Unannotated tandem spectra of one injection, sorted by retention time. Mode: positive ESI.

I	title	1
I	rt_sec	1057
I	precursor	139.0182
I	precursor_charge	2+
#|m/z (Th)|int
1|56.9657|23
2|78.0526|4
3|104.0585|11
4|121.0653|4
5|122.0687|100
END

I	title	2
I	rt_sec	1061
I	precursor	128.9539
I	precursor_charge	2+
#|m/z (Th)|int
1|62.9827|16
2|70.6870|3
3|71.5388|3
4|74.6984|4
5|74.7095|3
6|77.8767|4
7|77.9309|4
8|77.9358|4
9|77.9417|3
10|77.9959|3
11|78.0915|3
12|81.3926|3
13|85.0833|3
14|85.1123|3
15|85.2552|3
16|86.3539|3
17|98.2612|3
18|128.9538|100
END

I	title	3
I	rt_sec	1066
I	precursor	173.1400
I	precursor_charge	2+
#|m/z (Th)|int
1|55.0552|2
2|60.0451|2
3|71.5624|2
4|72.0451|3
5|72.0816|13
6|74.6466|2
7|77.8697|2
8|77.9174|2
9|77.9426|2
10|85.1924|2
11|85.2740|2
12|93.5030|2
13|113.1077|21
14|114.0918|40
15|115.0870|8
16|131.1179|2
17|156.1133|39
18|173.1398|100
END

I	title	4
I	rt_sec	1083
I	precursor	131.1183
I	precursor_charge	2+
#|m/z (Th)|int
1|58.9354|4
2|72.0451|4
3|72.0816|65
4|96.2243|5
5|114.0917|100
6|131.1185|24
END

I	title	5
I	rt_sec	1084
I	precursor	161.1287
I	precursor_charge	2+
#|m/z (Th)|int
1|70.0660|100
2|72.0816|29
3|84.0815|37
4|130.0865|92
5|144.1021|21
6|161.1286|24
END

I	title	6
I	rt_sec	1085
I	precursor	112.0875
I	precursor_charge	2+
#|m/z (Th)|int
1|68.0504|6
2|83.0613|6
3|95.0610|100
4|112.0874|34
END

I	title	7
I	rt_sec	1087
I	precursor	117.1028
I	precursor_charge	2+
#|m/z (Th)|int
1|56.0505|5
2|57.0710|9
3|71.0693|19
4|100.0762|100
END

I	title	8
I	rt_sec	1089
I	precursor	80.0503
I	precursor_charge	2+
#|m/z (Th)|int
1|53.0394|2
2|80.0503|100
END

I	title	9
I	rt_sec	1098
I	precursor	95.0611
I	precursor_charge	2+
#|m/z (Th)|int
1|68.0503|18
2|70.6925|1
3|71.1713|1
4|71.1960|1
5|71.2199|1
6|74.0096|1
7|74.1102|1
8|74.1147|1
9|74.2615|1
10|77.2847|1
11|77.3619|1
12|77.3679|2
13|77.3923|1
14|77.5241|1
15|77.5289|1
16|95.0610|100
17|99.3652|1
18|106.1657|1
END

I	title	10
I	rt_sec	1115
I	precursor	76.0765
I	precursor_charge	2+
#|m/z (Th)|int
1|58.0661|100
2|59.0502|5
3|76.0765|43
END

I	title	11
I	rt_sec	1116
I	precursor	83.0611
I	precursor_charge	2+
#|m/z (Th)|int
1|53.5624|1
2|56.0504|15
3|58.9332|1
4|65.6407|1
5|68.2912|1
6|68.4008|1
7|70.6920|1
8|71.2033|1
9|71.2815|1
10|74.3315|1
11|74.3814|1
12|77.7055|1
13|77.7747|1
14|77.8032|1
15|77.8144|1
16|77.8248|2
17|83.0611|100
18|98.5374|1
END

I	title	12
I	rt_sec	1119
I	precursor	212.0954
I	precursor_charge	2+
#|m/z (Th)|int
1|58.0661|4
2|59.0501|1
3|72.0815|4
4|78.0261|1
5|85.3956|1
6|88.0765|1
7|90.0919|3
8|96.2149|1
9|107.8682|1
10|123.0113|4
11|168.0690|1
12|212.0954|100
END

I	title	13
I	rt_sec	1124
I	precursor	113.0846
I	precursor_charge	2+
#|m/z (Th)|int
1|69.0537|6
2|84.0643|7
3|95.0611|6
4|96.0644|100
END

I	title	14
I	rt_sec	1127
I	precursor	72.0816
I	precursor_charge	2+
#|m/z (Th)|int
1|55.0552|2
2|68.5134|1
3|72.0816|100
4|74.4983|1
END

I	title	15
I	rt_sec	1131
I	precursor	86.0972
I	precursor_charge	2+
#|m/z (Th)|int
1|50.2854|1
2|54.1224|1
3|58.9274|1
4|63.3514|1
5|69.0706|5
6|71.6430|1
7|74.5788|1
8|74.5869|1
9|74.7245|1
10|77.8795|1
11|77.8839|1
12|77.8941|1
13|77.9959|1
14|81.5151|1
15|86.0971|100
16|95.4916|1
17|99.9297|1
18|102.8530|1
END

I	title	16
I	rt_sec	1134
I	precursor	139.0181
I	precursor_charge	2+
#|m/z (Th)|int
1|54.1235|12
2|56.9658|100
3|63.1762|10
4|63.6141|10
5|70.6930|10
6|74.8192|13
7|77.9377|12
8|78.0786|14
9|78.1821|10
10|81.5336|13
11|81.6434|10
12|89.2563|12
13|98.1691|11
14|99.9914|10
15|121.7761|14
16|153.7262|11
17|153.7428|15
18|159.0611|13
END

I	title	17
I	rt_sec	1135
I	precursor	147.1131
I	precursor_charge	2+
#|m/z (Th)|int
1|70.0661|22
2|84.0815|100
3|130.0866|57
4|147.1131|12
END

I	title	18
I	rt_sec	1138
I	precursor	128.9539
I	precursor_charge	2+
#|m/z (Th)|int
1|58.9302|3
2|62.9826|20
3|71.6979|3
4|71.7881|3
5|71.8066|3
6|74.8771|4
7|74.9654|3
8|78.0441|3
9|78.0677|4
10|78.1397|3
11|78.1695|3
12|81.6802|3
13|85.3203|4
14|85.4081|3
15|85.4373|3
16|89.3348|3
17|96.2180|3
18|128.9537|100
END

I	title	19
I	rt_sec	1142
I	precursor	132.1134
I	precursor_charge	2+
#|m/z (Th)|int
1|55.0553|4
2|72.0816|48
3|78.1172|6
4|78.1755|4
5|81.6292|5
6|85.3785|4
7|86.0971|39
8|98.0606|58
9|115.0871|100
END

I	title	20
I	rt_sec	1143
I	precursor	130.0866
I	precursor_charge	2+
#|m/z (Th)|int
1|70.0659|6
2|84.0815|100
3|130.0865|48
END

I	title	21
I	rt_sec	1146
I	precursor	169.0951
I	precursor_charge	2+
#|m/z (Th)|int
1|71.0894|3
2|77.4195|5
3|77.4266|3
4|77.4444|3
5|77.5154|3
6|77.8908|3
7|80.8943|3
8|84.6136|4
9|84.6422|3
10|86.3640|3
11|96.2252|3
12|102.4101|4
13|107.8840|3
14|132.0144|3
15|134.0603|9
16|151.0841|3
17|152.0705|28
18|169.0952|100
END

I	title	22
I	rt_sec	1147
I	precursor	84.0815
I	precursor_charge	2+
#|m/z (Th)|int
1|56.0504|14
2|58.9329|1
3|65.8283|1
4|67.0549|2
5|68.5168|1
6|68.5517|1
7|71.4009|1
8|71.4287|1
9|71.4338|1
10|71.4382|1
11|74.4713|1
12|74.5206|1
13|77.7440|1
14|77.7811|1
15|77.7865|1
16|77.7966|1
17|77.9383|1
18|84.0815|100
END

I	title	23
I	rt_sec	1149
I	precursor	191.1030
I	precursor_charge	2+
#|m/z (Th)|int
1|56.0505|5
2|84.0815|100
3|128.0710|5
4|130.0865|78
5|147.1130|33
6|191.1027|14
END

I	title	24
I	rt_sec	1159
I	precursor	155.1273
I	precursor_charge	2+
#|m/z (Th)|int
1|60.0574|5
2|90.0952|100
3|137.1036|51
4|155.1272|10
END

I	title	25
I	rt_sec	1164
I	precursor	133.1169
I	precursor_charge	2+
#|m/z (Th)|int
1|54.1238|6
2|56.0585|10
3|64.4121|6
4|70.0660|61
5|71.8286|6
6|72.0816|19
7|73.0849|39
8|77.9384|7
9|78.1990|6
10|81.6764|6
11|85.4377|8
12|86.3563|7
13|96.2209|6
14|99.0639|75
15|107.8705|9
16|115.0872|9
17|116.0713|18
18|116.0905|100
END

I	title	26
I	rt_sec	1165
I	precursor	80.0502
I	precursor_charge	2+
#|m/z (Th)|int
1|53.0395|2
2|80.0502|100
END

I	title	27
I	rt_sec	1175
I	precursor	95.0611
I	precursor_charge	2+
#|m/z (Th)|int
1|67.0425|1
2|68.0504|19
3|95.0611|100
END

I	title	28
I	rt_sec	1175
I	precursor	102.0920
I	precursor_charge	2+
#|m/z (Th)|int
1|57.0707|17
2|67.0551|31
3|84.0815|22
4|85.0656|100
5|102.0921|43
END

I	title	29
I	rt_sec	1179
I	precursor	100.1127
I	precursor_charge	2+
#|m/z (Th)|int
1|55.0552|57
2|56.0505|13
3|68.7307|4
4|77.9461|6
5|78.1232|4
6|82.0661|6
7|83.0863|100
8|100.1128|35
END

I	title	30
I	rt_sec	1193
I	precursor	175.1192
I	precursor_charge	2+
#|m/z (Th)|int
1|60.0565|28
2|70.0660|83
3|72.0816|4
4|116.0711|26
5|130.0978|12
6|158.0930|12
7|175.1192|100
END

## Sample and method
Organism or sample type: Homo sapiens
MS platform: Thermo Q Exactive HF hybrid Orbitrap
Time: infancy
Material: feces
Clinical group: peanut allergic
Sample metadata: chromatography: HILIC; SeQuant ZIC-pHILIC (150 x 2.1 mm,5um); allergic infant: Allergic infant
Data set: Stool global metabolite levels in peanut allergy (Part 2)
